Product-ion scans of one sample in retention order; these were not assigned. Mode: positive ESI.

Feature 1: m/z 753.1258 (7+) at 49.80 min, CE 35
[709.9806, 29]
[718.1220, 28]
[736.2139, 26]
[767.5292, 65]
[796.3286, 33]
[800.2927, 27]
[810.0582, 22]
[817.9736, 47]
[821.4958, 100]
[844.1456, 25]
[846.2677, 44]
[887.0452, 38]
[934.4182, 59]
[1950.2639, 34]

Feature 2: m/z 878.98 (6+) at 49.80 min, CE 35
[717.8867, 7]
[746.3676, 9]
[768.5157, 6]
[800.3168, 9]
[920.3506, 7]
[934.3084, 72]
[959.0161, 100]
[1012.2349, 9]
[1026.4370, 23]
[1027.5088, 7]
[1054.9674, 8]
[1978.8098, 15]
[1985.7738, 13]
[1995.5367, 11]

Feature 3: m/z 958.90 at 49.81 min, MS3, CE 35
[287.1955, 16]
[535.7514, 39]
[537.6757, 21]
[644.5435, 21]
[772.0296, 21]
[841.9316, 26]
[855.4223, 100]
[887.1721, 28]
[892.9484, 35]
[894.8103, 39]
[919.7249, 26]
[931.6584, 34]
[932.6266, 27]
[943.5495, 46]

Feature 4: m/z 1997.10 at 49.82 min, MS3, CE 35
[1907.2673, 58]
[1908.8083, 29]
[1910.2385, 26]
[1911.5544, 8]
[1918.0620, 8]
[1922.7715, 27]
[1927.7170, 32]
[1940.1682, 15]
[1957.9182, 35]
[1960.8611, 56]
[1970.1250, 100]
[1971.9722, 6]
[1988.5625, 66]
[1989.9001, 5]

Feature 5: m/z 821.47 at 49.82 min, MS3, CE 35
[280.0162, 22]
[378.6764, 17]
[523.0847, 11]
[564.4052, 13]
[704.5114, 33]
[768.3165, 82]
[787.2836, 51]
[788.0978, 23]
[792.3794, 15]
[795.8028, 37]
[796.4245, 17]
[800.8794, 30]
[803.2191, 37]
[809.0502, 100]

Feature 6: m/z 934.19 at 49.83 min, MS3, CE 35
[325.3227, 13]
[329.2086, 16]
[490.4068, 6]
[542.6577, 7]
[650.5910, 14]
[761.6218, 15]
[820.2950, 20]
[836.2162, 30]
[856.0609, 15]
[887.0795, 100]

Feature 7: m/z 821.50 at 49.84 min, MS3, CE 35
[370.1495, 8]
[382.2090, 23]
[783.5733, 100]
[800.2504, 42]

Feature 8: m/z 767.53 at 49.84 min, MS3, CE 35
[259.3874, 35]
[272.3177, 15]
[274.8229, 19]
[390.9329, 16]
[422.0794, 85]
[535.9030, 100]
[564.1955, 19]
[590.4752, 36]
[688.2963, 27]
[700.6727, 49]
[705.2349, 19]
[736.5515, 87]
[746.4428, 24]
[747.6551, 87]

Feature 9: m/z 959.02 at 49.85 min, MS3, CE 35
[778.4526, 31]
[842.0866, 27]
[846.3110, 30]
[855.5488, 100]
[856.2596, 17]
[857.4252, 16]
[886.8210, 38]
[893.2825, 22]
[893.9797, 29]
[900.4418, 19]
[920.0727, 30]
[931.3250, 31]
[932.1838, 20]
[934.4404, 33]

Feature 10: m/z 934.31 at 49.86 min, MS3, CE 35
[314.9033, 12]
[333.4069, 17]
[419.9679, 100]
[443.4781, 46]
[536.1556, 9]
[590.6525, 18]
[618.4738, 27]
[771.6268, 20]
[855.8566, 80]
[922.8561, 18]

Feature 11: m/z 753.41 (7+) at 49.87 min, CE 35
[698.9721, 44]
[717.9625, 22]
[767.6588, 89]
[800.6568, 17]
[818.1196, 52]
[821.5750, 74]
[846.2997, 30]
[887.0880, 89]
[934.1660, 100]
[934.8826, 17]
[958.7658, 28]
[959.4684, 15]
[1759.7361, 15]
[1956.7278, 52]

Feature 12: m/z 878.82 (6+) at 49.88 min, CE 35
[746.3736, 12]
[767.4448, 11]
[818.1857, 14]
[846.3718, 17]
[864.3627, 12]
[920.0964, 14]
[924.1960, 7]
[934.1354, 68]
[958.8858, 100]
[959.5345, 8]
[963.1975, 9]
[1012.1479, 12]
[1026.3854, 19]
[1027.0439, 13]

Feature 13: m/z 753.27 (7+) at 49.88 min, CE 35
[573.8575, 17]
[661.1406, 19]
[717.9165, 15]
[767.4925, 43]
[800.1230, 15]
[818.0562, 53]
[821.3569, 64]
[843.9763, 25]
[887.0777, 32]
[893.4333, 15]
[934.1028, 68]
[958.9975, 48]
[1884.1858, 21]
[1992.2045, 100]

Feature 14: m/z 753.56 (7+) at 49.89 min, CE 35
[717.8766, 20]
[739.4449, 42]
[740.1762, 18]
[767.3369, 25]
[796.0606, 23]
[810.0624, 20]
[818.0746, 51]
[821.5407, 100]
[887.1108, 32]
[934.0637, 30]
[934.7608, 55]
[959.0294, 25]
[1937.0487, 40]
[1975.1041, 21]

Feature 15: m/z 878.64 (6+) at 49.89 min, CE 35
[717.9858, 8]
[746.3743, 8]
[767.3171, 11]
[800.3310, 8]
[817.9056, 11]
[864.2496, 6]
[919.8790, 6]
[927.8516, 6]
[934.1155, 87]
[950.2486, 7]
[958.9257, 100]
[979.5323, 6]
[1026.4968, 42]
[1984.2263, 9]

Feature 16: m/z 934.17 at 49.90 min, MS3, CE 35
[548.3087, 21]
[553.6018, 16]
[747.6390, 14]
[779.1997, 48]
[802.8059, 15]
[846.3342, 62]
[848.2014, 16]
[855.1389, 47]
[855.7798, 39]
[886.7548, 28]
[887.6132, 90]
[891.7047, 14]
[893.0482, 100]
[911.9508, 27]

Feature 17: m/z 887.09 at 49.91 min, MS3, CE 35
[421.9897, 100]
[432.5236, 16]
[590.4371, 36]
[707.9966, 32]
[779.2750, 27]
[846.0209, 85]
[869.2161, 9]

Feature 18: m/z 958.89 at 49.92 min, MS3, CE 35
[306.8677, 8]
[491.2602, 16]
[522.4781, 13]
[536.7366, 8]
[635.4290, 9]
[777.9871, 45]
[804.9725, 16]
[842.7374, 17]
[855.9719, 34]
[860.2657, 14]
[893.5169, 100]
[904.0813, 38]
[931.8639, 38]
[938.4104, 24]

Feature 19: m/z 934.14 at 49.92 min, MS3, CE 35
[476.3292, 12]
[588.2507, 22]
[592.3179, 19]
[740.3403, 28]
[796.2188, 26]
[818.1157, 45]
[827.0497, 31]
[846.1810, 16]
[855.2980, 18]
[889.6483, 12]
[893.2387, 100]
[897.2524, 29]
[900.1523, 44]
[916.6701, 14]

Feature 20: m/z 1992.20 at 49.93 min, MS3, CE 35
[1886.4678, 7]
[1915.0007, 53]
[1918.4365, 39]
[1929.5803, 10]
[1937.3044, 100]
[1965.3684, 12]
[1989.1921, 37]

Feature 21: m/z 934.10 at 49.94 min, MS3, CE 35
[307.4200, 78]
[314.9107, 36]
[352.3529, 74]
[443.6496, 20]
[509.3167, 52]
[510.2576, 16]
[531.5436, 37]
[536.1361, 70]
[760.2173, 43]
[778.0892, 43]
[818.4487, 46]
[847.3971, 69]
[882.5740, 94]
[923.0084, 100]

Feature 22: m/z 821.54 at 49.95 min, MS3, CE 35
[271.0860, 13]
[272.2377, 9]
[353.0152, 19]
[442.0560, 19]
[465.5144, 17]
[668.9461, 31]
[670.5740, 100]
[735.4622, 11]
[738.7186, 25]
[768.2234, 69]
[787.0892, 64]
[800.4105, 31]
[801.2075, 19]
[801.9584, 17]

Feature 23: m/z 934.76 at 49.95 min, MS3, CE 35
[278.9685, 24]
[387.4532, 12]
[488.4937, 17]
[536.2089, 71]
[650.4705, 11]
[673.1582, 20]
[721.4135, 18]
[783.1906, 10]
[835.9495, 13]
[849.9695, 26]
[852.6034, 36]
[884.6840, 21]
[887.2278, 55]
[893.4098, 100]

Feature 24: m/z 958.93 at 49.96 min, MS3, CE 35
[421.9003, 11]
[424.3553, 13]
[464.8810, 12]
[527.5625, 11]
[658.0425, 11]
[678.8528, 53]
[697.2932, 16]
[763.8925, 10]
[855.7725, 30]
[871.9843, 40]
[893.3243, 100]
[917.7549, 12]
[928.6663, 50]
[934.4367, 24]

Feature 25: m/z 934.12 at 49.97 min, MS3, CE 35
[387.1923, 48]
[422.2308, 22]
[747.1476, 16]
[778.2454, 53]
[842.1773, 46]
[843.2580, 43]
[847.8136, 36]
[855.6863, 54]
[887.1255, 100]
[893.0059, 64]
[900.2342, 39]
[907.4423, 31]
[908.8470, 26]
[918.8269, 21]

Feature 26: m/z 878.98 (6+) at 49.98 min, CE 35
[746.3941, 10]
[767.6234, 7]
[817.9228, 9]
[919.9326, 9]
[927.7393, 7]
[934.2980, 75]
[959.0571, 100]
[1005.4528, 7]
[1012.6539, 8]
[1022.0728, 8]
[1026.6091, 34]
[1924.2665, 17]
[1978.2043, 12]
[1981.1824, 11]

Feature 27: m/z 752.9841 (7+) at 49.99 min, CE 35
[633.6924, 20]
[736.2388, 20]
[767.5377, 43]
[800.3264, 31]
[809.8630, 25]
[818.1657, 38]
[821.5087, 100]
[934.1484, 53]
[1869.6052, 23]
[1965.9680, 23]
[1967.3610, 58]
[1981.8386, 26]
[1984.3297, 23]
[1985.1082, 26]

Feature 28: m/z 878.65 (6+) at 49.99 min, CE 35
[746.4974, 4]
[800.3279, 7]
[821.3397, 6]
[846.2631, 8]
[864.0117, 4]
[901.4907, 5]
[927.5557, 5]
[934.0954, 41]
[958.8795, 58]
[1012.0147, 4]
[1026.5269, 18]
[1968.3743, 18]
[1976.2550, 4]
[1978.5002, 100]

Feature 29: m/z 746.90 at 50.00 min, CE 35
[495.4670, 9]
[552.2974, 33]
[588.9807, 10]
[612.7061, 20]
[613.4791, 11]
[618.4916, 7]
[642.3382, 6]
[648.5449, 14]
[665.5187, 100]
[701.6880, 7]
[710.1801, 7]
[711.4994, 7]
[734.0134, 13]
[735.6972, 7]

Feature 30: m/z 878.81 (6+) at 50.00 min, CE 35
[718.1874, 11]
[746.3556, 10]
[767.2439, 8]
[818.0374, 9]
[846.5345, 8]
[919.8766, 13]
[934.2175, 55]
[958.9353, 100]
[1001.7651, 7]
[1012.0826, 9]
[1026.4944, 36]
[1054.4877, 8]
[1918.1692, 59]
[1966.3776, 22]

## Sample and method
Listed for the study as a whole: food metagenome, blank sample
Mass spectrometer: LTQ-FT (Thermo Fisher Scientific)
Sample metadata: food: Pork sausage Vienna; organism: food metagenome
Dataset: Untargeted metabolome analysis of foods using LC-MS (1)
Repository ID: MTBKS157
